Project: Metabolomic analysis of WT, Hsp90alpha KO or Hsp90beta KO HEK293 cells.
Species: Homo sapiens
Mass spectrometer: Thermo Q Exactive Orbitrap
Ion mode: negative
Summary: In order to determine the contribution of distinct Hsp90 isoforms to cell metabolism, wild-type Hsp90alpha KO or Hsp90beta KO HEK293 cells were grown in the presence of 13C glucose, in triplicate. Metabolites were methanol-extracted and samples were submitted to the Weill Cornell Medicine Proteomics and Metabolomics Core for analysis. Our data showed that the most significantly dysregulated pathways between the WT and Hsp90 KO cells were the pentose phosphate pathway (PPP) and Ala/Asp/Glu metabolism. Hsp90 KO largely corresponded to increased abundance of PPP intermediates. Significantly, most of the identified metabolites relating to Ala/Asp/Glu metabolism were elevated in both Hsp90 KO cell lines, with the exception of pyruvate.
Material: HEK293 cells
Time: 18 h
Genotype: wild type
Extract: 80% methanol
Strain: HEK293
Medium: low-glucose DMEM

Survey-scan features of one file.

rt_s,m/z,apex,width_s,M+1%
451,395.063,6.5e4,10,-
451,450.102,5.6e4,9,-
451,470.039,5.2e4,18,-
451,281.989,4.6e4,14,-
451,532.104,3.7e4,11,-
451,152.057,3.2e4,7,-
451,336.011,3.0e4,6,-
451,244.985,2.9e4,36,-
452,290.056,1.9e5,15,18
452,388.036,1.6e5,15,-
452,128.010,9.3e4,181,-
452,264.022,7.5e4,14,-
452,477.066,6.4e4,10,-
452,379.085,5.5e4,12,-
452,559.070,3.2e4,10,-
453,219.078,8.9e4,13,-
453,148.052,4.7e4,12,-
453,363.992,3.6e4,14,-
455,150.023,5.7e4,11,-
455,199.072,4.5e4,21,-
455,217.030,3.1e4,15,-
456,292.140,2.1e5,19,16
456,306.058,1.2e5,11,-
456,215.033,8.8e4,15,-
456,218.020,7.0e4,10,-
456,194.906,5.0e4,23,-
456,174.105,4.0e4,13,-
456,331.095,3.9e4,8,-
456,454.062,3.7e4,18,-
456,176.035,3.2e4,35,-
457,245.039,6.1e4,14,-
457,301.021,4.9e4,16,-
457,141.011,3.6e4,18,-
457,324.068,3.0e4,9,-
458,242.065,1.4e5,14,-
458,325.065,1.1e5,16,-
458,407.068,3.8e4,9,-
458,318.051,2.8e4,9,-
458,336.044,2.8e4,6,-
458,138.056,2.7e4,18,-
460,192.034,1.0e5,11,-
460,260.057,7.4e4,11,-
460,380.163,5.4e4,18,-
460,211.020,4.1e4,6,-
460,211.061,4.1e4,72,-
460,315.096,3.8e4,13,-
460,119.025,2.7e4,19,-
461,130.042,7.4e4,9,-
461,186.992,6.5e4,24,-
462,328.040,6.5e4,18,-
462,128.018,2.9e4,9,-
463,187.002,6.5e4,6,-
463,157.012,6.1e4,20,-
463,313.053,5.0e4,11,-
463,208.983,4.0e4,19,-
463,280.978,3.8e4,20,-
465,89.046,1.6e5,5,-
465,89.017,9.1e4,18,-
465,152.035,7.7e4,10,-
465,283.068,6.6e4,14,-
465,193.062,4.5e4,8,-
465,248.017,4.3e4,19,-
466,146.082,1.5e5,14,-
466,307.035,1.5e5,11,-
466,208.572,1.2e5,10,-
466,190.052,1.2e5,14,-
466,283.041,8.3e4,19,-
466,316.062,6.0e4,10,-
466,343.049,5.9e4,16,-
466,392.048,5.6e4,9,-
466,208.584,5.3e4,10,-
466,224.023,5.1e4,10,-
466,300.112,5.0e4,10,-
466,335.034,4.9e4,16,-
466,126.998,4.9e4,5,-
467,182.066,2.8e5,11,-
467,125.001,2.0e5,13,-
467,280.034,2.0e5,16,-
467,187.042,1.9e5,11,-
467,219.513,1.8e5,13,-
467,207.058,1.7e5,13,-
467,83.431,1.6e5,13,-
467,95.199,1.3e5,11,-
467,674.968,1.2e5,8,-
467,264.057,9.0e4,18,-
467,291.057,6.9e4,8,-
467,148.980,6.6e4,9,-
467,244.140,6.3e4,9,-
467,194.243,5.3e4,4,-
467,90.315,3.1e4,5,-
469,231.036,1.7e5,21,-
469,146.983,1.7e5,18,-
469,86.160,1.6e5,13,-
469,219.509,1.5e5,15,-
469,329.017,1.4e5,23,-
469,208.568,1.0e5,5,-
469,71.014,9.2e4,27,-
469,313.039,8.5e4,21,-
469,294.067,7.3e4,6,-
469,740.727,7.2e4,6,-
469,98.967,6.2e4,8,-
469,186.045,5.9e4,10,-
469,132.027,5.8e4,21,-
469,338.998,5.5e4,10,-
469,221.012,5.2e4,10,-
469,193.009,5.2e4,14,-
469,198.419,3.9e4,10,-
469,395.056,3.0e4,8,-
469,185.076,2.8e4,6,-
470,277.024,3.5e5,16,-
470,129.017,1.7e5,23,-
470,310.045,1.4e5,11,-
470,92.039,1.2e5,10,-
470,359.027,1.2e5,16,-
470,198.430,9.5e4,9,-
470,256.041,7.9e4,6,-
470,389.038,7.1e4,11,-
470,231.339,7.1e4,10,-
470,198.425,7.0e4,8,-
470,174.002,6.8e4,6,-
470,286.051,6.0e4,8,-
470,234.046,5.9e4,25,-
470,772.350,5.8e4,6,-
470,93.393,4.8e4,8,-
470,238.094,2.8e4,11,-
471,92.038,3.6e5,11,-
471,89.047,2.3e5,6,-
471,261.047,1.8e5,16,-
471,381.009,1.6e5,21,-
471,89.018,1.2e5,13,-
471,208.564,6.9e4,11,-
471,362.037,6.7e4,16,-
471,365.031,6.3e4,15,-
471,215.129,6.0e4,15,-
471,345.015,5.0e4,16,-
471,220.022,2.9e4,13,-
472,89.002,2.3e5,8,-
472,162.023,1.2e5,13,-
472,134.895,1.2e5,10,-
472,89.016,1.1e5,13,-
472,89.031,1.1e5,11,-
472,219.504,1.0e5,10,-
472,89.012,9.0e4,9,-
472,92.057,7.6e4,8,-
472,89.006,5.6e4,11,-
472,165.067,5.4e4,76,-
472,356.965,5.4e4,10,-
472,411.019,5.2e4,9,-
472,222.937,5.1e4,5,-
472,359.016,3.8e4,16,-
472,174.041,2.9e4,16,-
474,250.024,1.3e5,25,-
474,92.038,1.3e5,11,-
474,463.012,6.6e4,13,-
474,167.046,5.9e4,6,-
474,89.043,5.3e4,5,-
474,171.015,5.2e4,20,-
474,328.984,4.7e4,25,-
474,117.929,4.7e4,16,-
474,228.049,4.6e4,6,-
474,211.020,4.6e4,10,-
475,253.031,1.6e5,21,-
475,246.981,1.3e5,35,-
475,305.023,1.2e5,29,-
475,274.962,8.2e4,23,-
475,387.026,4.4e4,26,-
475,332.027,3.7e4,12,-
476,149.056,2.1e5,12,-
476,263.012,9.5e4,22,-
476,201.049,5.6e4,5,-
476,438.066,5.4e4,5,-
476,229.083,5.3e4,9,-
476,198.975,4.3e4,19,-
477,116.063,1.7e5,5,-
477,116.067,1.6e5,11,-
477,340.086,5.6e4,6,-
477,174.030,3.9e4,15,-
477,260.975,3.2e4,6,-
479,228.085,1.4e5,10,-
479,74.025,1.2e5,11,-
479,356.064,1.1e5,10,-
479,178.973,7.6e4,12,-
479,171.078,4.9e4,10,-
479,132.030,3.1e4,22,-
480,274.061,2.0e5,13,8
480,116.077,1.2e5,10,-
480,116.105,6.6e4,13,-
480,288.094,4.7e4,7,-
480,70.437,4.6e4,9,-
480,231.095,4.2e4,4,-
480,114.003,3.8e4,29,-
480,174.077,3.1e4,26,-
480,142.026,3.0e4,26,-
481,436.051,8.6e4,13,-
481,107.054,7.6e4,107,-
481,255.132,7.2e4,7,-
481,168.078,6.6e4,15,-
481,114.051,6.5e4,7,-
481,134.028,3.1e4,12,-
482,187.083,4.6e4,13,-
482,119.039,4.3e4,7,-
482,286.078,3.3e4,9,-
482,313.125,3.2e4,10,-
482,176.035,3.0e4,17,-
483,256.068,2.5e5,13,19
483,354.048,2.1e5,11,-
483,253.117,8.5e4,7,-
483,280.078,8.2e4,12,-
483,172.015,7.9e4,9,-
483,327.087,6.0e4,6,-
483,330.004,5.9e4,10,-
483,235.039,3.4e4,12,-
485,116.067,2.8e5,12,-
485,278.062,1.6e5,10,-
485,338.071,1.1e5,11,-
485,187.038,9.7e4,16,-
485,116.039,6.0e4,12,-
485,199.033,5.5e4,9,-
485,241.093,4.5e4,5,-
485,247.093,4.0e4,10,-
485,194.956,3.8e4,62,-
485,210.044,3.7e4,6,-
485,104.035,3.7e4,16,-
485,148.033,3.4e4,7,-
485,123.028,3.2e4,11,-
486,272.045,2.9e5,12,-
486,311.110,8.7e4,8,-
486,357.023,5.2e4,6,-
486,301.981,5.0e4,7,-
486,225.994,4.9e4,7,-
486,251.101,4.7e4,5,-
486,230.035,4.5e4,8,-
486,248.001,4.2e4,9,-
486,165.075,4.1e4,12,-
486,236.052,3.4e4,9,-
486,184.073,3.4e4,17,-
486,140.024,3.1e4,6,-
487,143.991,2.4e5,12,-
487,115.053,1.0e5,11,-
487,154.071,6.8e4,17,-
487,204.000,4.7e4,6,-
487,147.066,4.4e4,6,-
487,181.072,3.0e4,17,-
487,103.015,2.9e4,12,-
488,155.002,2.9e5,15,-
488,156.078,2.6e5,15,-
488,117.066,2.1e5,13,-
488,119.947,1.4e5,32,-
488,128.030,1.3e5,6,-
488,219.978,1.3e5,12,-
488,118.069,7.6e4,11,-
488,216.099,6.3e4,11,-
488,341.066,5.3e4,15,-
488,220.093,5.2e4,16,-
488,423.070,4.5e4,6,-
488,314.025,3.8e4,11,-
488,275.020,3.5e4,7,-
488,212.033,3.1e4,8,-
490,217.083,2.9e5,20,6
490,211.082,2.5e5,15,-
490,128.029,2.1e5,18,-
490,295.016,9.9e4,7,-
490,234.995,8.4e4,7,-
490,270.972,6.3e4,12,-
490,119.030,4.9e4,15,-
490,222.952,4.8e4,6,-
490,225.927,4.2e4,5,-
490,261.980,4.0e4,5,-
490,251.148,4.0e4,10,-
490,374.044,3.3e4,6,-
491,288.999,1.4e5,16,-
491,240.049,9.4e4,15,-
491,211.042,9.3e4,27,-
491,325.089,6.9e4,7,-
491,273.022,6.6e4,7,-
491,214.057,5.8e4,9,-
491,371.002,5.1e4,7,-
491,231.943,4.8e4,7,-
491,287.028,4.4e4,7,-
491,148.041,3.2e4,28,-
491,189.031,3.2e4,12,-
491,148.970,3.0e4,7,-
491,183.066,2.9e4,9,-
491,265.080,2.8e4,9,-
492,128.029,3.4e5,14,-
492,297.990,1.6e5,11,-
492,440.023,7.5e4,15,-
492,273.076,6.4e4,12,-
492,138.031,6.1e4,51,-
492,382.968,4.6e4,7,-
492,421.996,3.5e4,15,-
492,187.061,3.3e4,25,-
492,424.046,3.0e4,11,-
493,291.974,1.4e5,10,-
493,191.031,1.1e5,10,-
493,449.015,1.0e5,10,-
493,331.000,8.7e4,54,-
493,181.947,4.7e4,16,-
493,162.031,4.7e4,11,-
493,215.994,3.3e4,22,-
494,358.020,3.3e5,11,-
494,355.046,3.3e5,16,-
494,280.104,2.3e5,12,-
494,342.043,1.5e5,11,-
494,339.123,9.5e4,19,-
494,301.042,9.4e4,22,-
494,228.987,8.9e4,11,-
494,152.002,7.4e4,16,-
494,161.036,6.8e4,45,-
494,170.046,6.6e4,48,-
494,442.998,6.6e4,9,-
494,380.011,5.3e4,7,-
494,275.996,4.8e4,6,-
494,140.047,4.1e4,18,-
494,208.036,3.9e4,33,-
494,594.025,3.8e4,6,-
494,141.949,3.5e4,7,-
494,171.041,3.4e4,23,-
494,140.072,3.0e4,10,-
496,295.034,1.5e5,15,-
496,509.045,1.4e5,11,29
496,506.070,1.3e5,14,-
496,199.683,8.4e4,15,-
496,660.075,7.1e4,7,-
496,214.022,7.0e4,14,-
496,176.056,6.7e4,16,-
496,131.043,5.1e4,14,-
496,285.120,4.6e4,9,-
496,172.062,4.1e4,10,-
496,657.099,3.6e4,9,-
497,129.032,2.8e5,15,-
497,575.094,2.3e5,9,26
497,408.090,2.2e5,11,33
497,122.025,1.7e5,491,-
497,515.062,1.4e5,12,-
497,139.051,1.3e5,21,-
497,226.012,1.3e5,23,-
497,247.994,1.1e5,21,-
497,237.092,8.9e4,17,20
497,559.116,7.8e4,9,-
497,493.067,7.4e4,7,-
497,168.030,6.2e4,38,-
497,295.025,5.1e4,7,-
497,666.091,4.2e4,7,-
497,165.075,3.9e4,9,-
497,811.107,3.7e4,5,-
497,806.193,3.1e4,6,-
498,227.961,2.8e5,11,-
498,581.112,1.5e5,11,-
498,726.125,6.4e4,10,-
498,85.004,4.6e4,89,-
498,133.041,3.6e4,34,-
498,89.002,3.3e4,17,-
499,286.024,3.4e5,23,-
499,339.068,1.4e5,17,-
499,127.998,1.1e5,10,-
499,337.019,1.0e5,19,-
499,164.012,9.5e4,14,-
499,490.093,7.7e4,12,-
499,446.058,7.5e4,12,-
499,130.014,5.0e4,34,-
499,101.036,3.6e4,7,-
499,302.051,3.4e4,10,-
499,178.015,3.3e4,7,-
499,166.009,3.2e4,12,-
501,361.063,2.4e5,19,-
501,270.047,1.4e5,21,-
501,437.049,1.0e5,21,-
501,128.044,7.7e4,16,-
501,356.049,5.5e4,14,-
501,512.087,5.4e4,9,-
501,488.043,4.3e4,11,-
501,421.072,4.1e4,19,-
501,121.031,3.8e4,10,-
501,399.019,3.7e4,9,-
501,206.057,3.5e4,30,-
501,200.174,3.2e4,26,-
501,258.052,3.2e4,31,-
502,128.020,6.1e4,17,-
502,208.029,5.8e4,9,-
502,128.052,5.1e4,7,-
502,144.075,2.7e4,7,-
503,155.010,2.1e5,12,-
503,448.095,1.7e5,8,-
503,442.078,8.8e4,8,-
503,134.895,7.5e4,15,-
503,382.048,7.3e4,9,-
503,226.004,7.2e4,23,-
503,275.089,7.1e4,9,-
503,209.041,6.5e4,10,-
503,426.101,5.4e4,5,-
503,599.122,4.6e4,6,-
503,245.971,4.1e4,9,-
503,313.045,4.1e4,9,-
503,593.105,4.1e4,5,-
503,253.050,3.9e4,21,-
503,113.163,3.7e4,5,-
503,149.994,3.5e4,42,-
503,266.005,3.4e4,9,-
504,146.040,8.5e4,16,-
